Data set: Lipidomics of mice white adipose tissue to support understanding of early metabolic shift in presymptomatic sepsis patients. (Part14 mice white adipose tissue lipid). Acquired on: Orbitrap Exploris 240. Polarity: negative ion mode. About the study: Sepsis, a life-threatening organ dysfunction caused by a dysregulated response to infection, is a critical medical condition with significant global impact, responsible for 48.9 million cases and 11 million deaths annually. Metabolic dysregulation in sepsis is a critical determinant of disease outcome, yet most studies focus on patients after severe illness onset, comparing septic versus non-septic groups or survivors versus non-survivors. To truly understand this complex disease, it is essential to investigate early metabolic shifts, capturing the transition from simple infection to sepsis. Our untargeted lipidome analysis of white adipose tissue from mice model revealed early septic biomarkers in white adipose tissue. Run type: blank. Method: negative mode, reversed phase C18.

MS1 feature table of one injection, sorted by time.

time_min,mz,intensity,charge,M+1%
0.88,427.858,3.0e4,-,-
0.88,954.232,2.9e4,-,-
0.88,403.048,2.7e4,-,-
0.89,353.200,5.2e4,-,-
0.89,460.949,4.5e4,-,-
0.89,474.991,4.5e4,-,-
0.89,515.959,4.5e4,-,-
0.89,257.955,3.7e4,-,-
0.89,458.861,3.2e4,-,-
0.89,548.852,3.1e4,-,-
0.89,513.169,3.0e4,-,-
0.89,514.832,2.4e4,-,-
0.89,722.795,2.3e4,-,-
0.90,648.790,3.4e4,-,-
0.90,595.122,2.8e4,-,-
0.90,379.936,2.7e4,-,-
0.90,690.777,2.3e4,-,-
0.92,487.071,3.5e4,-,-
0.92,627.981,3.1e4,-,-
0.92,211.831,3.0e4,-,-
0.92,389.891,2.6e4,-,-
0.92,397.226,2.4e4,-,-
0.93,576.802,3.6e4,-,-
0.93,493.111,2.7e4,-,-
0.94,589.957,3.1e4,-,-
0.94,445.084,2.8e4,-,-
0.95,579.063,4.8e4,-,-
0.95,285.207,2.8e4,-,-
0.95,291.200,2.3e4,-,-
0.97,505.137,2.8e4,-,-
0.97,440.813,2.5e4,-,-
0.97,670.028,2.5e4,-,-
0.97,681.756,2.4e4,-,-
0.98,505.995,5.0e4,-,-
0.98,516.025,4.9e4,-,-
0.98,212.882,2.9e4,-,-
0.99,768.791,3.5e4,-,-
0.99,554.981,3.3e4,-,-
1.00,880.215,3.4e4,-,-
1.00,331.978,2.5e4,-,-
